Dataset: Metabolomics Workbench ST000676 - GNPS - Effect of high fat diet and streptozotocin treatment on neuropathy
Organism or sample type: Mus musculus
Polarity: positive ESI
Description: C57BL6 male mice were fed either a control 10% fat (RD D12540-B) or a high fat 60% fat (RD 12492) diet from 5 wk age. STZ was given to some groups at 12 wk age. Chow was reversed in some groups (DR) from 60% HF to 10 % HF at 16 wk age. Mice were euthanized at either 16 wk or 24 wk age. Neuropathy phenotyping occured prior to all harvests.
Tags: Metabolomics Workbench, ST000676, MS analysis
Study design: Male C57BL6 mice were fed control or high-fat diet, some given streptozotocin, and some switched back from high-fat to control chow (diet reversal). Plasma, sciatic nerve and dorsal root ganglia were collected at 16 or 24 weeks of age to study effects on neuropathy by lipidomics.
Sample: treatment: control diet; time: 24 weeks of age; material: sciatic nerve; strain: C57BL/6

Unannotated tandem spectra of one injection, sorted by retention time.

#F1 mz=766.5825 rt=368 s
184.0730 17
185.0765 3
623.5028 5
624.5117 8
625.5112 49
707.5416 14
708.5461 100

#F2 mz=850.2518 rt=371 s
223.0615 2
266.9979 2
281.0512 6
297.0815 2
341.0176 6
355.0698 25
371.1010 20
429.0892 10
445.1190 13
503.1092 4
665.5505 8
732.5462 5
815.2141 12
850.2501 100

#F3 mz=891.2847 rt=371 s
613.5543 29
614.5589 62
705.5802 31
706.5820 100
832.5732 2
833.5886 6
873.5896 8
874.5859 32
891.2797 33

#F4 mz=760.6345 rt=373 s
184.0729 100
313.2730 31
339.2875 10
563.5385 70
575.5025 12
581.5506 45
603.5336 6
619.5330 10
725.5803 6
743.5811 5

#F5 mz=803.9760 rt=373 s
184.0718 19
185.0757 4
413.2707 3
603.5258 4
604.5428 29
617.5402 5
618.5536 100
619.5533 5
623.6204 4
688.6323 7
745.4703 3
782.5768 6
784.5922 4
785.6714 7

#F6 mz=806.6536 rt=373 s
86.0974 4
124.9995 9
184.0725 100
184.8562 5
184.9621 6
185.1678 5
478.3299 3
496.3419 7
550.3281 4
568.3416 3
623.5067 4
804.0002 27

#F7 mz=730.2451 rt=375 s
124.9989 2
184.0727 100
185.0754 9
308.2951 7
310.3101 4
589.5126 3
712.5870 4

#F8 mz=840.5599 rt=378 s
184.0718 4
655.5646 100
699.5339 25
782.5691 38
840.5706 75

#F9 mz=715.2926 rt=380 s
184.0651 16
184.0878 8
264.2814 6
288.2381 4
313.2827 9
314.2782 14
314.2890 7
574.4874 35
575.5044 15
599.5289 6
600.5109 100
697.5737 13
697.6019 13
698.4855 10

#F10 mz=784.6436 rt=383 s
124.9984 4
184.0720 100
185.0750 45
186.0765 20
782.0742 11

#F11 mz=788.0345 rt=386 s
184.0724 12
603.5334 100

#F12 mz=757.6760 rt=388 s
184.0723 100
185.0771 5
262.2542 5
263.2549 6
547.5385 2
559.5261 18
561.5295 3
576.5259 3
577.5355 28
595.5507 3
599.4991 3
603.5325 28
739.5917 71
740.5213 2

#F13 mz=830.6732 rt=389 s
184.0726 16
625.5186 9
647.5009 95
650.6488 7
668.6526 12
771.4915 100
827.9236 5
830.6779 63

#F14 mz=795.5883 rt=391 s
184.0720 10
579.5355 100
597.5464 5
606.5449 4
608.5622 17
610.5633 16
615.5609 9
626.5206 31
653.5322 9
654.5509 99
760.6152 5
777.6086 21
778.5645 23
784.5889 9

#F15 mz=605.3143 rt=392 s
117.0089 5
265.2501 1
347.1653 1
399.1523 1
403.2348 1
575.3032 31
603.3867 1
605.3149 100

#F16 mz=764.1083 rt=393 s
184.0717 32
185.0774 7
186.0783 4
578.5270 15
579.5390 29
584.5537 13
585.5514 5
606.5530 6
623.4999 100
706.5287 13
721.4796 7
746.5721 14
746.6013 8
759.5731 6

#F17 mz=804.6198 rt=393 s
184.0709 18
605.5481 50
619.5632 3
621.4813 3
745.4773 3
746.5690 100

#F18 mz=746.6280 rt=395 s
184.0721 100
265.2707 5
285.2428 7
311.2570 28
313.2731 34
339.2887 9
548.5320 12
549.4874 72
565.5353 5
566.5414 15
567.4975 25
605.5446 9
728.5944 53
744.1887 11

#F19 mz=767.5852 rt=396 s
339.2885 6
340.2918 6
625.5190 10
626.5219 100

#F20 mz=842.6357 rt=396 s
184.0716 10
657.5804 61
701.5576 2
784.5855 100

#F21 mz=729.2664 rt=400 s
184.0753 8
252.2708 7
264.2693 32
265.2728 16
282.2733 5
531.5315 13
548.5385 40
549.5144 5
549.5449 43
566.5551 7
567.5499 14
710.5881 33
710.6122 19
711.5934 100

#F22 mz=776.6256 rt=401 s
184.0718 13
339.2896 15
340.2931 12
385.2737 51
386.2766 100
387.2800 69
390.2756 37
391.2800 52
392.2829 25
591.5357 17
634.5257 8
635.5316 69
718.5749 38
758.5427 10

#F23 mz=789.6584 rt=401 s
184.0719 13
603.5338 10
604.5372 100
605.5495 7
731.6026 38

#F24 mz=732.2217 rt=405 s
125.0000 4
184.0725 100
185.0746 5
590.5183 4
591.5235 6
713.5833 4
714.6133 2

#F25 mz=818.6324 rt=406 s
184.0722 18
633.5759 3
677.5469 10
760.5854 100

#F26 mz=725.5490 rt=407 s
203.1769 8
266.2816 6
267.2849 5
270.2298 4
279.2654 4
361.2723 86
362.2748 100
364.2597 62
365.2638 45
484.2808 9
485.2798 9
583.4975 5
584.5112 63
707.5212 9

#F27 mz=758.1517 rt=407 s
124.9980 3
184.0720 100
185.0770 6
726.5319 3
756.1872 2
758.1516 2

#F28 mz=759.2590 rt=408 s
124.9999 3
184.0722 100
185.0739 12
339.2830 3
480.3148 3
727.5269 3
727.5560 6
734.5787 7
735.5785 2
735.5925 3
740.6083 4
757.5450 4
757.5999 2
759.2479 2

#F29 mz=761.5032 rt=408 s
86.0971 4
124.9993 10
184.0721 100
184.8562 5
184.9608 6
185.0745 35
496.3400 4
497.3427 5
505.3463 2
578.5219 3
759.1631 20

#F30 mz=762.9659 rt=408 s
86.0974 3
124.9994 7
184.0725 100
185.0755 53
186.0771 28
760.1624 11
